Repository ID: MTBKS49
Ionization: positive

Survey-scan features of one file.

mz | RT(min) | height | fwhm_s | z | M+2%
101.966 | 6.80 | 4.3e1 | 14 | - | -
633.244 | 6.84 | 5.8e1 | 5 | - | -
633.256 | 6.85 | 4.5e1 | 5 | - | -
209.114 | 6.85 | 3.5e1 | 4 | - | -
138.976 | 6.86 | 8.7e1 | 5 | - | -
177.053 | 6.86 | 6.2e1 | 37 | - | -
145.954 | 6.88 | 6.8e1 | 20 | - | -
128.951 | 6.88 | 3.6e1 | 22 | - | -
579.162 | 6.90 | 3.7e1 | 3 | - | -
133.975 | 6.93 | 3.6e1 | 23 | - | -
186.970 | 6.95 | 7.5e1 | 4 | - | -
114.960 | 6.95 | 3.7e1 | 18 | - | -
297.079 | 7.00 | 3.5e1 | 22 | - | -
145.956 | 7.02 | 6.5e1 | 4 | - | -
113.963 | 7.04 | 6.6e1 | 42 | - | -
178.994 | 7.04 | 3.8e1 | 5 | - | -
579.152 | 7.05 | 6.8e1 | 5 | 1 | -
149.933 | 7.06 | 6.8e1 | 3 | - | -
140.995 | 7.08 | 6.0e1 | 22 | - | -
114.959 | 7.08 | 3.6e1 | 15 | - | -
101.966 | 7.10 | 5.4e1 | 105 | - | -
140.955 | 7.10 | 9.4e1 | 5 | - | -
149.931 | 7.10 | 6.4e1 | 4 | - | -
125.964 | 7.11 | 5.2e1 | 28 | - | -
182.961 | 7.16 | 6.5e1 | 47 | - | -
186.978 | 7.16 | 4.3e1 | 5 | - | -
209.116 | 7.21 | 5.2e1 | 4 | - | -
135.080 | 7.23 | 3.9e1 | 5 | - | -
422.168 | 7.24 | 3.3e1 | 4 | 1 | -
177.054 | 7.25 | 5.9e1 | 16 | - | -
322.988 | 7.31 | 6.2e1 | 6 | - | -
435.110 | 7.33 | 8.0e1 | 4 | - | -
187.924 | 7.33 | 3.8e1 | 9 | - | -
133.975 | 7.34 | 4.0e1 | 21 | - | -
437.111 | 7.34 | 3.9e1 | 5 | - | -
324.983 | 7.35 | 3.6e1 | 6 | - | -
145.954 | 7.41 | 7.4e1 | 30 | - | -
186.975 | 7.48 | 5.3e1 | 3 | - | -
177.051 | 7.48 | 5.6e1 | 10 | - | -
111.519 | 7.48 | 3.8e1 | 12 | - | -
220.078 | 7.52 | 1.1e2 | 4 | 1 | 13
140.993 | 7.52 | 6.3e1 | 13 | - | -
284.961 | 7.53 | 4.7e1 | 3 | - | -
286.957 | 7.53 | 4.7e1 | 4 | - | -
390.979 | 7.53 | 4.2e1 | 5 | - | -
141.960 | 7.56 | 5.5e1 | 11 | - | -
154.966 | 7.59 | 6.1e1 | 63 | - | -
846.320 | 7.59 | 5.2e1 | 6 | - | -
227.122 | 7.61 | 7.3e1 | 5 | - | -
184.984 | 7.63 | 1.2e2 | 150 | - | -
133.930 | 7.63 | 3.3e1 | 17 | - | -
177.051 | 7.64 | 5.5e1 | 19 | - | -
182.962 | 7.64 | 5.6e1 | 9 | - | -
141.956 | 7.66 | 4.7e1 | 11 | - | -
186.978 | 7.67 | 5.4e1 | 6 | 1 | -
138.978 | 7.70 | 1.2e2 | 107 | - | -
114.961 | 7.70 | 3.5e1 | 7 | - | -
140.992 | 7.72 | 6.7e1 | 3 | - | -
177.054 | 7.78 | 5.4e1 | 9 | - | -
111.519 | 7.78 | 3.7e1 | 10 | - | -
125.964 | 7.79 | 5.5e1 | 58 | - | -
113.964 | 7.80 | 7.2e1 | 48 | - | -
145.954 | 7.80 | 6.8e1 | 45 | - | -
408.983 | 7.82 | 6.3e1 | 7 | - | -
140.994 | 7.82 | 5.9e1 | 31 | - | -
149.932 | 7.83 | 7.8e1 | 79 | - | -
141.955 | 7.83 | 4.7e1 | 4 | - | -
178.991 | 7.85 | 3.7e1 | 5 | - | -
139.987 | 7.87 | 5.6e1 | 75 | - | -
158.959 | 7.90 | 6.1e1 | 4 | - | -
182.960 | 7.90 | 5.4e1 | 8 | - | -
154.967 | 7.91 | 5.7e1 | 24 | - | -
117.960 | 7.92 | 1.3e2 | 375 | 1 | -
141.958 | 7.96 | 5.7e1 | 18 | - | -
465.676 | 7.97 | 4.4e1 | 8 | 2 | -
149.023 | 7.99 | 5.2e1 | 28 | - | -
447.182 | 7.99 | 4.7e1 | 10 | - | -
623.278 | 7.99 | 4.1e1 | 13 | - | -
335.055 | 8.01 | 9.2e1 | 9 | - | -
178.992 | 8.01 | 4.5e1 | 4 | - | -
317.043 | 8.03 | 9.8e1 | 6 | - | -
482.220 | 8.03 | 7.7e1 | 6 | 1 | -
487.180 | 8.03 | 4.0e1 | 10 | - | -
140.950 | 8.04 | 7.3e1 | 9 | - | -
482.214 | 8.04 | 7.0e1 | 10 | - | -
140.953 | 8.05 | 7.6e1 | 3 | - | -
410.982 | 8.07 | 6.5e1 | 9 | - | -
149.021 | 8.08 | 4.5e1 | 7 | - | -
133.975 | 8.11 | 3.5e1 | 16 | - | -
177.053 | 8.14 | 5.8e1 | 22 | - | -
186.978 | 8.14 | 5.3e1 | 2 | - | -
349.233 | 8.17 | 5.9e1 | 8 | 1 | -
443.267 | 8.19 | 3.3e1 | 4 | - | -
182.961 | 8.19 | 5.7e1 | 51 | - | -
154.966 | 8.22 | 6.6e1 | 25 | - | -
186.981 | 8.22 | 3.8e1 | 3 | - | -
133.973 | 8.22 | 3.3e1 | 12 | - | -
139.987 | 8.23 | 5.7e1 | 57 | - | -
465.674 | 8.25 | 5.9e1 | 16 | - | -
114.959 | 8.25 | 3.2e1 | 22 | - | -
142.987 | 8.29 | 4.0e1 | 4 | - | -
336.018 | 8.30 | 3.7e1 | 5 | - | -
140.998 | 8.33 | 4.9e1 | 4 | - | -
158.153 | 8.33 | 3.6e1 | 8 | - | -
281.173 | 8.40 | 5.3e1 | 3 | - | -
141.957 | 8.40 | 4.6e1 | 2 | - | -
186.981 | 8.42 | 5.4e1 | 5 | - | -
281.168 | 8.44 | 4.9e1 | 4 | - | -
140.993 | 8.45 | 6.2e1 | 5 | - | -
133.929 | 8.45 | 3.7e1 | 9 | - | -
111.519 | 8.47 | 4.9e1 | 15 | - | -
113.013 | 8.47 | 3.3e1 | 8 | - | -
140.989 | 8.49 | 7.9e1 | 5 | - | -
114.957 | 8.50 | 4.0e1 | 6 | - | -
125.964 | 8.56 | 5.3e1 | 29 | - | -
133.975 | 8.57 | 3.8e1 | 25 | - | -
220.167 | 8.58 | 1.3e2 | 14 | - | -
236.160 | 8.58 | 3.9e1 | 9 | - | -
140.994 | 8.60 | 7.3e1 | 4 | - | -
243.882 | 8.60 | 5.2e1 | 30 | - | -
113.966 | 8.61 | 3.9e1 | 5 | - | -
178.989 | 8.63 | 4.6e1 | 41 | - | -
154.966 | 8.64 | 5.8e1 | 40 | - | -
182.959 | 8.66 | 5.3e1 | 8 | - | -
112.516 | 8.68 | 3.3e1 | 12 | - | -
140.996 | 8.69 | 6.2e1 | 6 | - | -
186.975 | 8.69 | 5.6e1 | 7 | - | -
141.955 | 8.70 | 3.7e1 | 12 | - | -
133.931 | 8.72 | 3.3e1 | 34 | - | -
288.287 | 8.75 | 9.1e1 | 10 | - | -
177.052 | 8.80 | 6.2e1 | 31 | 1 | -
243.885 | 8.80 | 3.7e1 | 4 | - | -
149.020 | 8.80 | 3.9e1 | 7 | - | -
147.933 | 8.82 | 9.6e1 | 316 | - | -
101.071 | 8.84 | 3.4e1 | 22 | - | -
186.980 | 8.85 | 5.6e1 | 5 | - | -
178.989 | 8.85 | 4.4e1 | 17 | - | -
114.956 | 8.85 | 3.4e1 | 11 | - | -
101.966 | 8.94 | 6.3e1 | 136 | - | -
154.966 | 8.94 | 5.7e1 | 28 | - | -
142.988 | 8.97 | 3.2e1 | 5 | - | -
178.988 | 8.98 | 3.7e1 | 6 | - | -
140.992 | 9.00 | 6.7e1 | 19 | - | -
158.961 | 9.00 | 6.2e1 | 47 | - | -
243.884 | 9.00 | 4.8e1 | 10 | - | -
289.288 | 9.00 | 4.1e1 | 12 | - | -
625.298 | 9.01 | 3.4e1 | 9 | - | -
140.951 | 9.05 | 8.0e1 | 52 | - | -
149.022 | 9.06 | 1.1e2 | 18 | - | -
481.666 | 9.07 | 3.8e1 | 8 | - | -
140.996 | 9.08 | 4.5e1 | 4 | - | -
289.293 | 9.10 | 3.9e1 | 6 | - | -
111.518 | 9.10 | 3.7e1 | 14 | - | -
142.987 | 9.11 | 3.7e1 | 9 | - | -
289.288 | 9.16 | 5.0e1 | 4 | - | -
178.990 | 9.18 | 4.1e1 | 29 | - | -
625.292 | 9.18 | 3.3e1 | 10 | - | -
133.930 | 9.18 | 3.3e1 | 16 | - | -
243.880 | 9.20 | 4.6e1 | 20 | - | -
178.987 | 9.21 | 3.6e1 | 4 | - | -
141.955 | 9.23 | 3.9e1 | 10 | - | -
133.974 | 9.23 | 4.1e1 | 12 | - | -
289.292 | 9.24 | 5.3e1 | 4 | - | -
140.991 | 9.27 | 7.4e1 | 11 | - | -
141.959 | 9.27 | 3.9e1 | 7 | - | -
139.987 | 9.29 | 6.1e1 | 46 | - | -
243.882 | 9.32 | 5.9e1 | 17 | - | -
125.965 | 9.34 | 5.8e1 | 31 | - | -
329.000 | 9.36 | 3.5e1 | 4 | - | -
137.962 | 9.37 | 4.8e1 | 4 | - | -
141.954 | 9.42 | 4.0e1 | 11 | - | -
316.281 | 9.43 | 5.6e1 | 14 | 1 | -
111.518 | 9.43 | 5.5e1 | 4 | - | -
655.278 | 9.44 | 3.3e1 | 3 | - | -
158.964 | 9.45 | 3.9e1 | 6 | - | -
142.988 | 9.46 | 3.5e1 | 15 | - | -
140.950 | 9.47 | 7.4e1 | 9 | - | -
141.983 | 9.47 | 3.4e1 | 11 | - | -
186.978 | 9.48 | 6.0e1 | 19 | - | -
464.672 | 9.50 | 5.5e1 | 4 | - | -
140.994 | 9.51 | 7.3e1 | 10 | - | -
149.022 | 9.51 | 5.4e1 | 23 | - | -
621.261 | 9.53 | 9.9e1 | 8 | - | -
464.664 | 9.53 | 7.1e1 | 7 | - | -
243.880 | 9.56 | 5.6e1 | 17 | - | -
141.956 | 9.56 | 3.7e1 | 10 | - | -
178.990 | 9.57 | 3.5e1 | 6 | - | -
125.963 | 9.58 | 4.1e1 | 20 | - | -
149.931 | 9.59 | 8.8e1 | 68 | - | -
113.966 | 9.62 | 4.3e1 | 3 | - | -
622.268 | 9.64 | 8.6e1 | 11 | - | -
112.516 | 9.65 | 3.7e1 | 7 | - | -
621.265 | 9.66 | 1.2e2 | 47 | - | -
140.952 | 9.66 | 7.2e1 | 8 | - | -
316.279 | 9.66 | 4.1e1 | 5 | - | -
464.667 | 9.67 | 9.4e1 | 25 | 2 | -
186.980 | 9.67 | 5.1e1 | 8 | - | -
928.344 | 9.72 | 5.3e1 | 21 | - | -
623.275 | 9.74 | 4.5e1 | 19 | - | -
154.965 | 9.75 | 5.4e1 | 64 | - | -
